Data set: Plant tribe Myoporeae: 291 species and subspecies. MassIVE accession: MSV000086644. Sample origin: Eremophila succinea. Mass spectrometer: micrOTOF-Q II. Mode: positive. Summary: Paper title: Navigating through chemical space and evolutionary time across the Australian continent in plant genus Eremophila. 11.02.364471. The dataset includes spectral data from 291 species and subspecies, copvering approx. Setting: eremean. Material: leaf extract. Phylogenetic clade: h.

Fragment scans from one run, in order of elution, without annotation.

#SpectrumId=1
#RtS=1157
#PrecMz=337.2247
#	Product m/z	INTENSITY (%)
1	83.0859	5
2	123.0440	57
3	124.0482	4
4	137.0598	5
5	149.0597	24
6	151.0404	5
7	161.0589	19
8	163.0759	13
9	165.0550	9
10	167.0342	6
11	175.0748	16
12	301.2143	5
13	319.2262	100
14	320.2297	20

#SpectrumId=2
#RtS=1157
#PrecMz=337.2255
#	Product m/z	INTENSITY (%)
1	83.0854	5
2	123.0442	62
3	137.0600	6
4	149.0599	23
5	151.0390	6
6	161.0604	20
7	163.0755	15
8	165.0556	10
9	167.0331	5
10	175.0761	18
11	189.0926	6
12	301.2145	6
13	319.2267	100
14	320.2309	19

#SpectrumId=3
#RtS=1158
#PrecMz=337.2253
#	Product m/z	INTENSITY (%)
1	83.0847	5
2	123.0440	56
3	124.0487	5
4	137.0609	6
5	149.0599	25
6	151.0381	7
7	161.0603	21
8	163.0758	14
9	165.0563	8
10	167.0334	5
11	175.0760	17
12	291.2295	5
13	319.2259	100
14	320.2306	21

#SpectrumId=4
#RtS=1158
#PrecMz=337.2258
#	Product m/z	INTENSITY (%)
1	83.0852	5
2	123.0442	57
3	137.0591	7
4	149.0596	22
5	151.0381	8
6	161.0609	17
7	163.0760	12
8	165.0555	10
9	167.0350	5
10	175.0748	17
11	291.2325	5
12	301.2178	6
13	319.2260	100
14	320.2289	20

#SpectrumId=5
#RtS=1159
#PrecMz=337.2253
#	Product m/z	INTENSITY (%)
1	69.0700	5
2	123.0445	61
3	137.0595	5
4	149.0597	26
5	151.0403	7
6	161.0606	20
7	163.0753	17
8	165.0547	12
9	167.0355	5
10	175.0753	18
11	291.2320	6
12	301.2166	5
13	319.2266	100
14	320.2282	22

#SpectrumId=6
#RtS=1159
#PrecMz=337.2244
#	Product m/z	INTENSITY (%)
1	83.0848	6
2	123.0444	58
3	137.0606	6
4	149.0590	26
5	151.0384	7
6	161.0600	21
7	163.0757	16
8	165.0554	9
9	167.0331	6
10	175.0759	18
11	291.2340	5
12	301.2177	6
13	319.2271	100
14	320.2310	21

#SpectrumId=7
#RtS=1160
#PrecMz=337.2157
#	Product m/z	INTENSITY (%)
1	69.0690	5
2	83.0849	6
3	123.0441	60
4	137.0597	5
5	149.0595	26
6	151.0395	7
7	161.0597	18
8	163.0746	14
9	165.0556	10
10	167.0338	6
11	175.0756	18
12	301.2131	5
13	319.2263	100
14	320.2295	19

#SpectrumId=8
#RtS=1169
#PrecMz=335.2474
#	Product m/z	INTENSITY (%)
1	123.0441	47
2	137.0620	8
3	149.0600	20
4	149.1048	6
5	161.0588	22
6	163.0778	19
7	165.0555	10
8	167.0327	8
9	175.0739	24
10	189.0906	6
11	293.2520	7
12	319.2269	100
13	320.2252	7
14	335.2514	11

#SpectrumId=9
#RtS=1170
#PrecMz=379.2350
#	Product m/z	INTENSITY (%)
1	81.0703	40
2	83.0851	41
3	123.0434	64
4	149.0582	80
5	163.0758	49
6	167.0345	77
7	175.0381	37
8	177.0561	47
9	179.0349	48
10	189.0544	59
11	325.2186	37
12	333.2404	72
13	343.2267	100
14	361.2347	80

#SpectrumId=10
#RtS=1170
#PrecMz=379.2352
#	Product m/z	INTENSITY (%)
1	81.0698	41
2	83.0851	48
3	95.0863	42
4	123.0438	80
5	149.0591	100
6	163.0741	64
7	167.0356	70
8	177.0543	42
9	179.0338	52
10	189.0547	72
11	217.0873	39
12	333.2444	73
13	343.2266	85
14	361.2357	54

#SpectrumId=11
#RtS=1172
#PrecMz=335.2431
#	Product m/z	INTENSITY (%)
1	83.0832	9
2	123.0432	59
3	137.0597	17
4	149.0600	21
5	151.0397	12
6	161.0561	22
7	163.0767	20
8	165.0590	12
9	167.0341	12
10	175.0802	12
11	291.2298	8
12	293.2515	31
13	319.2248	100
14	319.3116	8

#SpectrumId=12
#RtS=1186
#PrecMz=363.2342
#	Product m/z	INTENSITY (%)
1	83.0848	18
2	97.1027	14
3	123.0439	64
4	133.0649	15
5	149.0219	48
6	149.0600	43
7	163.0755	59
8	167.0335	100
9	177.0541	41
10	177.0947	14
11	191.0712	15
12	191.1035	15
13	345.2397	62
14	346.2432	18

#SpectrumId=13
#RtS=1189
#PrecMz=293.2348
#	Product m/z	INTENSITY (%)
1	71.0857	65
2	85.1014	65
3	93.0529	5
4	111.0441	100
5	112.0520	8
6	137.0621	5
7	266.0305	5

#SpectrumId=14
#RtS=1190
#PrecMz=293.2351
#	Product m/z	INTENSITY (%)
1	57.0699	4
2	65.0406	5
3	69.0513	5
4	69.0704	5
5	71.0846	100
6	72.0878	4
7	85.1011	51
8	93.0342	5
9	111.0431	77
10	112.0616	5
11	123.0435	4
12	165.1249	4

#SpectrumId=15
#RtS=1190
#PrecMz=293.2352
#	Product m/z	INTENSITY (%)
1	69.0684	7
2	71.0859	87
3	72.0893	5
4	83.0841	4
5	85.1012	58
6	86.1025	7
7	111.0447	100
8	125.0608	4
9	163.0694	4

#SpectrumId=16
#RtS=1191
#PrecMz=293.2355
#	Product m/z	INTENSITY (%)
1	65.0382	7
2	71.0861	98
3	72.0877	7
4	85.1008	75
5	86.1027	8
6	93.0327	6
7	97.0648	4
8	99.1151	6
9	111.0439	100
10	121.0400	4
11	124.0908	5

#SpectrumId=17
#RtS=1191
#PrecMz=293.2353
#	Product m/z	INTENSITY (%)
1	57.0697	9
2	58.0747	4
3	65.0428	4
4	71.0861	76
5	85.1027	26
6	86.1025	5
7	93.0356	7
8	111.0440	100
9	112.0462	5

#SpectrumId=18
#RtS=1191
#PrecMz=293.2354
#	Product m/z	INTENSITY (%)
1	57.0713	4
2	65.0375	5
3	71.0859	95
4	72.0893	8
5	85.1018	51
6	86.0946	3
7	91.0870	5
8	99.1175	3
9	111.0438	100
10	112.0477	4
11	125.0841	4

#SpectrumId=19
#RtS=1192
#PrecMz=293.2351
#	Product m/z	INTENSITY (%)
1	55.0182	4
2	57.0712	9
3	69.0714	8
4	71.0852	100
5	72.0863	5
6	85.1020	52
7	86.1048	4
8	93.0337	4
9	111.0457	78
10	112.0482	11

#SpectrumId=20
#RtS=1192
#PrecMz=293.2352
#	Product m/z	INTENSITY (%)
1	57.0731	10
2	65.0357	3
3	69.0721	4
4	71.0861	79
5	72.0901	9
6	83.0894	4
7	85.1001	63
8	95.1006	4
9	111.0436	100
10	112.0470	4
11	121.0561	5
12	123.0407	5

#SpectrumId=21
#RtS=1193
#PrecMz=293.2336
#	Product m/z	INTENSITY (%)
1	57.0690	5
2	65.0392	4
3	71.0864	94
4	83.0830	3
5	85.1008	49
6	86.1058	5
7	93.0350	4
8	99.1163	6
9	111.0441	100
10	112.0431	3

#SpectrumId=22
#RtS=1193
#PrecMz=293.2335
#	Product m/z	INTENSITY (%)
1	57.0735	6
2	69.0705	6
3	71.0856	72
4	72.0888	7
5	83.0850	4
6	85.1010	70
7	86.1013	5
8	111.0430	100
9	112.0486	8

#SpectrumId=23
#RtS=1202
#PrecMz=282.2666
#	Product m/z	INTENSITY (%)
1	67.0536	20
2	69.0701	100
3	71.0853	29
4	83.0859	79
5	85.0997	23
6	86.0596	26
7	93.0705	25
8	95.0862	50
9	97.0671	24
10	97.0992	84
11	100.0780	31
12	107.0833	26
13	111.1153	40
14	114.0921	25

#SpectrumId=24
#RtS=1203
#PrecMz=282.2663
#	Product m/z	INTENSITY (%)
1	67.0563	21
2	69.0699	100
3	71.0848	30
4	81.0696	47
5	83.0856	91
6	93.0703	27
7	95.0857	32
8	97.0651	19
9	97.1015	64
10	100.0754	33
11	107.0862	27
12	111.0828	19
13	111.1169	25
14	121.0994	24

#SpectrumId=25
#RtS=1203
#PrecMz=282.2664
#	Product m/z	INTENSITY (%)
1	69.0701	93
2	71.0858	29
3	81.0687	45
4	83.0845	100
5	93.0689	19
6	95.0843	37
7	97.0654	19
8	97.1040	41
9	100.0765	36
10	107.0855	36
11	109.0997	31
12	111.1153	23
13	114.0928	34
14	135.1182	23

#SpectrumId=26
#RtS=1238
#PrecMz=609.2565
#	Product m/z	INTENSITY (%)
1	80.0672	37
2	249.2197	27
3	313.2716	27
4	591.2598	100

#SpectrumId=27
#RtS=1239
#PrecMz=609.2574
#	Product m/z	INTENSITY (%)
1	179.1003	24
2	303.2432	29
3	441.2980	22
4	531.2382	22
5	548.3436	24
6	550.2534	22
7	567.5270	24
8	573.4058	22
9	591.2538	100
10	591.3800	30
11	592.2433	27
12	593.2789	31

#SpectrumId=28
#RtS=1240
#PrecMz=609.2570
#	Product m/z	INTENSITY (%)
1	495.3247	13
2	531.3008	22
3	532.2292	13
4	550.2200	13
5	559.2346	18
6	591.2512	100
7	592.2614	70

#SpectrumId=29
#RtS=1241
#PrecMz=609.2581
#	Product m/z	INTENSITY (%)
1	395.3641	9
2	423.3238	10
3	531.2299	11
4	539.8989	8
5	591.2531	100
6	592.2523	24

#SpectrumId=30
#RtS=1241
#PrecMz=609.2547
#	Product m/z	INTENSITY (%)
1	135.1169	19
2	189.0753	16
3	319.2079	15
4	449.3778	16
5	485.3197	15
6	516.3020	15
7	559.2297	14
8	560.3256	17
9	591.2581	100
10	592.2866	40
11	593.2712	19

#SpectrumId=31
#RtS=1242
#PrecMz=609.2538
#	Product m/z	INTENSITY (%)
1	413.3871	14
2	420.2897	17
3	531.2101	15
4	532.2769	23
5	532.3538	13
6	559.2181	20
7	575.4666	16
8	577.2368	17
9	591.2608	100
10	591.4833	15
11	592.2565	50

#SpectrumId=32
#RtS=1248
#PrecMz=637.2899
#	Product m/z	INTENSITY (%)
1	173.1407	4
2	285.2107	4
3	299.1946	5
4	319.2187	6
5	525.1596	5
6	533.4419	4
7	581.2519	71
8	581.3901	6
9	582.2377	23
10	583.2793	5
11	591.6732	5
12	617.4048	5
13	621.4385	5
14	637.2994	100

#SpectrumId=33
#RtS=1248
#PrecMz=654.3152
#	Product m/z	INTENSITY (%)
1	173.1290	4
2	255.1967	4
3	319.2295	7
4	449.8973	4
5	581.2404	13
6	582.2428	4
7	582.3259	4
8	618.4261	4
9	637.3058	100
10	637.5211	5
11	638.3097	32
12	638.4888	5
13	639.2970	10

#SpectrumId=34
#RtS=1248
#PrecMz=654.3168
#	Product m/z	INTENSITY (%)
1	255.1849	2
2	316.2993	2
3	319.2177	3
4	394.1154	2
5	581.2322	13
6	582.2407	5
7	593.5557	2
8	617.4625	3
9	637.3026	100
10	637.5625	2
11	638.3108	33
12	639.0818	3
13	639.2971	8
14	640.3375	3

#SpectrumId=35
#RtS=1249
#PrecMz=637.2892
#	Product m/z	INTENSITY (%)
1	119.0837	4
2	137.0929	4
3	146.1023	4
4	393.0919	7
5	525.1799	14
6	581.2411	100
7	582.2448	46
8	598.0562	5
9	617.4086	6
10	618.4254	4

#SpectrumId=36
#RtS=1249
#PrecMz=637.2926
#	Product m/z	INTENSITY (%)
1	83.0844	3
2	149.1404	4
3	247.2238	3
4	295.1095	3
5	393.0898	6
6	394.0797	3
7	525.1786	10
8	526.1906	5
9	581.2447	100
10	582.2428	35
11	583.2429	6
12	599.3777	3
13	617.4112	7
14	621.2726	3

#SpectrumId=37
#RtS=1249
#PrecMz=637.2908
#	Product m/z	INTENSITY (%)
1	173.1870	2
2	263.2126	2
3	298.1709	2
4	387.1094	2
5	393.0851	7
6	513.8937	2
7	525.1913	11
8	526.1876	5
9	581.2427	100
10	581.4948	2
11	582.2540	33
12	583.2464	3
13	617.4213	3
14	618.4216	2

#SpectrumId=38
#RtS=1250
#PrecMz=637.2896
#	Product m/z	INTENSITY (%)
1	57.0766	4
2	123.0847	3
3	319.2367	4
4	337.0179	4
5	393.0827	8
6	394.0875	3
7	525.1721	11
8	526.1985	5
9	581.2433	100
10	581.4650	3
11	582.2442	40
12	583.2421	8
13	585.4379	3
14	635.4376	3

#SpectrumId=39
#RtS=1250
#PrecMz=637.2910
#	Product m/z	INTENSITY (%)
1	147.1194	2
2	211.1534	3
3	221.1731	2
4	295.1402	3
5	393.0864	7
6	525.1783	12
7	526.1801	8
8	581.2457	100
9	581.5298	3
10	582.2446	29
11	582.4604	3
12	583.2457	11
13	617.4080	3
14	618.4106	3

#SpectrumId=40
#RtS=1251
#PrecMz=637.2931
#	Product m/z	INTENSITY (%)
1	132.1021	3
2	147.1259	4
3	187.0122	3
4	337.0203	4
5	353.2531	3
6	393.0838	5
7	525.1813	17
8	525.3779	2
9	526.1877	5
10	581.2446	100
11	582.2578	34
12	583.2372	12
13	617.4365	3
14	618.4192	3

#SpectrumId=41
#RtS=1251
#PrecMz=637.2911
#	Product m/z	INTENSITY (%)
1	337.0155	4
2	393.0899	9
3	477.3177	3
4	500.8000	2
5	525.1671	11
6	526.1878	3
7	528.1219	3
8	581.2436	100
9	582.2489	29
10	582.4612	2
11	583.2440	6
12	584.2427	2
13	587.0181	2
14	599.5073	3

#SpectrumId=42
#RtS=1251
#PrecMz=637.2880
#	Product m/z	INTENSITY (%)
1	283.1222	3
2	299.2017	4
3	319.2471	3
4	337.0343	3
5	353.1761	3
6	393.1021	7
7	469.1143	4
8	525.1774	12
9	526.1772	7
10	529.7775	3
11	581.2454	100
12	581.4759	3
13	582.2429	36
14	583.2505	5

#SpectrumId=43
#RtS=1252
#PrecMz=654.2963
#	Product m/z	INTENSITY (%)
1	199.1442	2
2	316.2495	2
3	347.2626	3
4	411.0936	2
5	581.2496	13
6	582.2435	10
7	617.4122	2
8	635.4243	3
9	637.3068	100
10	637.5060	3
11	638.3030	49
12	639.3068	9

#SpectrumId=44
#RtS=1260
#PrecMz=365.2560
#	Product m/z	INTENSITY (%)
1	107.0487	5
2	123.0463	36
3	137.0638	6
4	149.0616	27
5	161.0623	23
6	163.0723	10
7	165.0514	12
8	177.0949	5
9	189.0847	7
10	203.1180	6
11	319.2765	5
12	347.2574	100
13	348.2569	21
14	349.2760	8

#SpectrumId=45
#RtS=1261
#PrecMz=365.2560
#	Product m/z	INTENSITY (%)
1	69.0692	4
2	123.0439	42
3	137.0555	7
4	149.0592	17
5	151.0394	5
6	161.0620	8
7	163.0774	9
8	165.0526	6
9	167.0323	7
10	175.0794	6
11	319.2616	12
12	329.2412	7
13	347.2568	100
14	348.2637	24

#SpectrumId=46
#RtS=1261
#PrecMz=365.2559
#	Product m/z	INTENSITY (%)
1	97.1025	4
2	123.0442	40
3	124.0460	5
4	137.0608	7
5	149.0594	20
6	161.0597	13
7	163.0761	7
8	165.0539	5
9	175.0797	7
10	189.0906	4
11	319.2539	7
12	329.2493	4
13	347.2579	100
14	348.2615	22

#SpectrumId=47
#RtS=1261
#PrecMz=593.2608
#	Product m/z	INTENSITY (%)
1	91.0565	44
2	153.0763	39
3	205.0920	42
4	538.3463	29
5	591.2613	100

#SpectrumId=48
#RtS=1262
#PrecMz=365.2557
#	Product m/z	INTENSITY (%)
1	69.0687	5
2	123.0431	45
3	149.0601	19
4	151.0389	9
5	161.0577	14
6	163.0764	16
7	165.0548	10
8	167.0373	6
9	175.0755	13
10	319.2606	5
11	329.2495	4
12	347.2585	100
13	348.2619	25
14	349.2682	4

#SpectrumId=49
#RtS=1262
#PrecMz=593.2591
#	Product m/z	INTENSITY (%)
1	291.1975	56
2	531.4299	42
3	591.2470	100

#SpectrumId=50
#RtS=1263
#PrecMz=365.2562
#	Product m/z	INTENSITY (%)
1	123.0430	41
2	137.0595	4
3	149.0588	19
4	151.0427	4
5	161.0610	9
6	163.0757	12
7	165.0549	7
8	167.0362	4
9	175.0731	11
10	189.0939	4
11	319.2627	5
12	329.2470	4
13	347.2574	100
14	348.2615	24

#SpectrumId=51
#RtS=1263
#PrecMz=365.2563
#	Product m/z	INTENSITY (%)
1	123.0441	45
2	124.0477	4
3	137.0607	4
4	149.0593	19
5	151.0403	4
6	161.0593	15
7	163.0744	10
8	165.0532	8
9	167.0356	5
10	175.0766	9
11	319.2635	6
12	329.2517	3
13	347.2581	100
14	348.2615	26

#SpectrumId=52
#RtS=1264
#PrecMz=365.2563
#	Product m/z	INTENSITY (%)
1	123.0447	36
2	149.0602	16
3	151.0406	5
4	161.0603	10
5	163.0740	11
6	165.0540	6
7	167.0343	6
8	175.0753	12
9	189.0938	5
10	319.2636	5
11	329.2500	4
12	347.2579	100
13	348.2633	22
14	349.2665	5

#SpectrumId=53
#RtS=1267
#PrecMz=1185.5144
#	Product m/z	INTENSITY (%)
1	593.2788	100
2	594.2797	45
3	594.3834	12
4	595.2827	10
5	596.3127	3

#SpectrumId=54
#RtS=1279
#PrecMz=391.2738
#	Product m/z	INTENSITY (%)
1	109.1049	6
2	123.0422	11
3	142.0079	6
4	149.0222	6
5	149.0612	12
6	163.0707	11
7	165.0500	7
8	167.0317	17
9	177.0570	6
10	182.0417	5
11	358.2550	6
12	373.2739	7
13	376.2586	100
14	377.2710	16

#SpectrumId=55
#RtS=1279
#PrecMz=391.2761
#	Product m/z	INTENSITY (%)
1	97.1002	7
2	123.0409	13
3	124.0681	5
4	149.0257	11
5	149.0631	10
6	161.0586	5
7	163.0775	9
8	167.0295	15
9	175.0946	5
10	177.0912	7
11	179.0564	6
12	373.2838	8
13	376.2581	100
14	377.2719	10

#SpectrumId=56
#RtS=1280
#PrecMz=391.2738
#	Product m/z	INTENSITY (%)
1	69.0697	10
2	123.0466	22
3	147.0782	9
4	149.0552	7
5	163.0737	16
6	167.0342	27
7	175.0705	6
8	177.0884	8
9	275.2042	7
10	293.2130	6
11	345.2850	7
12	373.2808	26
13	376.2569	100
14	377.2485	13

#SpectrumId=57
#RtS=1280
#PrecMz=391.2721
#	Product m/z	INTENSITY (%)
1	69.0706	12
2	97.0986	8
3	123.0456	23
4	149.0275	11
5	161.0617	9
6	163.0745	21
7	167.0333	39
8	168.0386	10
9	175.0727	14
10	177.0578	11
11	373.2694	32
12	374.2741	13
13	376.2573	100
14	377.2558	10

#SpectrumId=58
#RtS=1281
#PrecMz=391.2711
#	Product m/z	INTENSITY (%)
1	83.0857	10
2	109.1025	11
3	123.0439	35
4	133.0633	10
5	149.0235	27
6	149.0561	23
7	163.0763	17
8	167.0338	34
9	177.0555	15
10	177.0832	16
11	345.2800	22
12	373.2750	38
13	376.2567	100
14	377.2673	12

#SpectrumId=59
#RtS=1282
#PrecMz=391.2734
#	Product m/z	INTENSITY (%)
1	83.0846	15
2	123.0451	43
3	133.0641	18
4	147.0758	13
5	149.0220	23
6	149.0604	21
7	163.0734	33
8	167.0347	77
9	177.0550	26
10	177.0842	22
11	373.2801	36
12	374.2806	20
13	376.2643	100
14	377.2604	16

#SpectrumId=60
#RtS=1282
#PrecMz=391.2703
#	Product m/z	INTENSITY (%)
1	111.1154	12
2	123.0419	56
3	149.0255	23
4	149.0564	32
5	151.0373	10
6	163.0740	63
7	165.0742	10
8	167.0329	71
9	168.0349	10
10	177.0538	22
11	345.2687	10
12	373.2719	39
13	374.2726	16
14	376.2598	100
